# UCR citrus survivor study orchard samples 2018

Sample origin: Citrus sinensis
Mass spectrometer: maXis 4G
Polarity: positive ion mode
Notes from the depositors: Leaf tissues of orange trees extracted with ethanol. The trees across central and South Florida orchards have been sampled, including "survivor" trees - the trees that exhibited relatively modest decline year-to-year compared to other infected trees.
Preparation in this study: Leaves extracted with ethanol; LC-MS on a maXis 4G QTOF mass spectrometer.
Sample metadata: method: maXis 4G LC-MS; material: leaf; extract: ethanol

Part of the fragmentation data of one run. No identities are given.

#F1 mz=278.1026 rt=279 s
85.063 = 35,
113.059 = 246,
114.065 = 38,
121.028 = 193,
133.029 = 34,
137.058 = 26,
138.056 = 48,
166.050 = 999,
167.056 = 38,
278.105 = 158

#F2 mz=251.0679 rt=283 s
116.000 = 86,
144.093 = 116,
155.083 = 137,
164.038 = 83,
175.039 = 135,
199.058 = 90,
201.104 = 90,
231.051 = 107,
232.109 = 137,
251.070 = 999

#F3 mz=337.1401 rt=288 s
156.095 = 47,
199.081 = 40,
219.179 = 39,
255.073 = 45,
264.082 = 46,
273.087 = 121,
282.094 = 601,
285.091 = 49,
294.102 = 93,
337.142 = 999

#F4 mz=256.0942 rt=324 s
159.042 = 78,
173.058 = 104,
189.054 = 129,
201.053 = 195,
205.048 = 108,
213.054 = 151,
217.049 = 75,
227.071 = 470,
229.049 = 999,
256.091 = 122

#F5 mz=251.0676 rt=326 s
113.059 = 79,
120.044 = 88,
121.045 = 10,
131.055 = 7,
200.073 = 5,
251.069 = 999

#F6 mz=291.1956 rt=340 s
85.063 = 116,
189.128 = 180,
207.139 = 801,
208.141 = 128,
229.087 = 70,
251.070 = 324,
252.070 = 66,
266.071 = 73,
275.072 = 107,
291.197 = 999

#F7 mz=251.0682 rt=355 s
87.043 = 123,
159.110 = 76,
189.167 = 103,
191.064 = 66,
195.060 = 62,
207.105 = 68,
209.036 = 74,
210.135 = 74,
227.078 = 74,
251.068 = 999

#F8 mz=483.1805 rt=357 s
131.048 = 235,
189.054 = 999,
203.072 = 242,
229.088 = 374,
251.068 = 307,
252.069 = 354,
259.095 = 638,
281.117 = 456,
480.150 = 256,
483.182 = 683

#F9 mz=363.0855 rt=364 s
123.056 = 68,
131.048 = 244,
132.051 = 30,
159.043 = 41,
189.054 = 999,
190.058 = 152,
361.236 = 48,
363.091 = 28

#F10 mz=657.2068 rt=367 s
120.042 = 369,
200.107 = 602,
270.075 = 570,
326.139 = 286,
327.145 = 258,
328.190 = 314,
337.143 = 851,
340.117 = 485,
397.126 = 999,
655.291 = 263

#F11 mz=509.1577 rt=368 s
198.129 = 61,
251.069 = 93,
265.084 = 885,
266.087 = 117,
267.063 = 249,
268.067 = 59,
281.079 = 269,
282.081 = 44,
299.090 = 65,
509.158 = 999

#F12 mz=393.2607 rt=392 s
223.137 = 27,
284.047 = 31,
316.085 = 27,
354.135 = 179,
373.233 = 330,
374.239 = 109,
382.115 = 137,
383.121 = 49,
391.246 = 275,
393.261 = 999

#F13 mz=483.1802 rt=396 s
189.054 = 999,
203.070 = 511,
229.085 = 820,
243.102 = 445,
245.116 = 491,
281.117 = 802,
297.148 = 378,
413.267 = 330,
481.198 = 566,
483.180 = 497

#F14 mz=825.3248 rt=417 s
251.068 = 44,
265.083 = 116,
266.087 = 22,
354.133 = 22,
355.152 = 45,
493.162 = 999,
494.166 = 310,
495.167 = 54

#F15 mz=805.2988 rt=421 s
251.068 = 66,
265.083 = 134,
266.087 = 24,
493.162 = 999,
494.166 = 279,
495.168 = 45

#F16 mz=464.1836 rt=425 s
222.089 = 198,
223.092 = 20,
265.083 = 999,
266.087 = 160,
267.091 = 21,
464.184 = 659

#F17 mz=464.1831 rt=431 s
222.089 = 182,
223.091 = 23,
240.102 = 22,
265.084 = 902,
266.087 = 135,
464.184 = 999

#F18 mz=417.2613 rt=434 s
107.085 = 8,
145.100 = 10,
175.112 = 8,
189.055 = 18,
209.106 = 8,
215.071 = 8,
256.130 = 10,
399.200 = 7,
415.302 = 101,
417.261 = 999

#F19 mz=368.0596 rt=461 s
134.030 = 30,
255.997 = 39,
279.991 = 31,
298.000 = 48,
312.010 = 39,
320.014 = 29,
338.020 = 140,
339.027 = 41,
352.035 = 51,
368.060 = 999

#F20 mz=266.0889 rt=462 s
181.042 = 83,
192.035 = 154,
193.043 = 235,
208.063 = 173,
217.034 = 76,
218.044 = 121,
223.080 = 86,
224.054 = 79,
238.102 = 104,
266.089 = 999

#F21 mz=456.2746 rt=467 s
115.054 = 25,
115.075 = 899,
116.078 = 48,
159.080 = 24,
189.052 = 40,
229.086 = 112,
294.133 = 89,
383.298 = 33,
384.302 = 30,
456.276 = 999

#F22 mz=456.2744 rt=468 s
115.074 = 678,
121.029 = 535,
159.081 = 201,
189.054 = 171,
212.110 = 71,
229.088 = 326,
233.080 = 99,
292.120 = 130,
454.258 = 563,
456.274 = 999

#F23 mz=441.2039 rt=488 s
109.100 = 237,
155.011 = 53,
161.134 = 84,
193.049 = 92,
199.110 = 45,
214.027 = 43,
265.084 = 987,
266.086 = 201,
283.262 = 53,
441.204 = 999

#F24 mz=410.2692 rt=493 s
86.023 = 59,
121.028 = 215,
161.132 = 16,
164.071 = 157,
165.075 = 31,
180.065 = 719,
181.069 = 74,
248.128 = 98,
342.208 = 38,
410.270 = 999

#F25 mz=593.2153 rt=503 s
189.055 = 48,
257.080 = 51,
321.109 = 75,
354.140 = 56,
479.110 = 115,
480.113 = 53,
492.348 = 94,
507.140 = 66,
522.165 = 87,
593.214 = 999

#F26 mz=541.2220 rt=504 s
134.059 = 530,
229.087 = 179,
245.083 = 788,
246.086 = 183,
257.082 = 203,
313.145 = 731,
473.161 = 999,
474.162 = 302,
485.161 = 239,
541.224 = 194

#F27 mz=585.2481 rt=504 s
131.048 = 190,
159.044 = 100,
189.054 = 868,
190.058 = 133,
203.069 = 144,
229.086 = 169,
281.118 = 372,
340.116 = 204,
483.181 = 999,
484.183 = 335

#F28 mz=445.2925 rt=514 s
81.030 = 205,
81.069 = 98,
125.056 = 291,
161.129 = 89,
241.157 = 336,
285.182 = 571,
286.187 = 137,
343.225 = 999,
344.227 = 191,
445.294 = 612

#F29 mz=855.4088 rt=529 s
265.086 = 88,
300.090 = 60,
335.130 = 71,
403.188 = 999,
404.190 = 236,
475.207 = 436,
476.214 = 123,
531.261 = 68,
595.399 = 313,
596.410 = 158

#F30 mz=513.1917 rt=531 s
175.039 = 39,
225.054 = 74,
226.062 = 43,
227.071 = 202,
245.080 = 162,
259.042 = 251,
260.045 = 52,
411.124 = 338,
412.126 = 70,
513.191 = 999
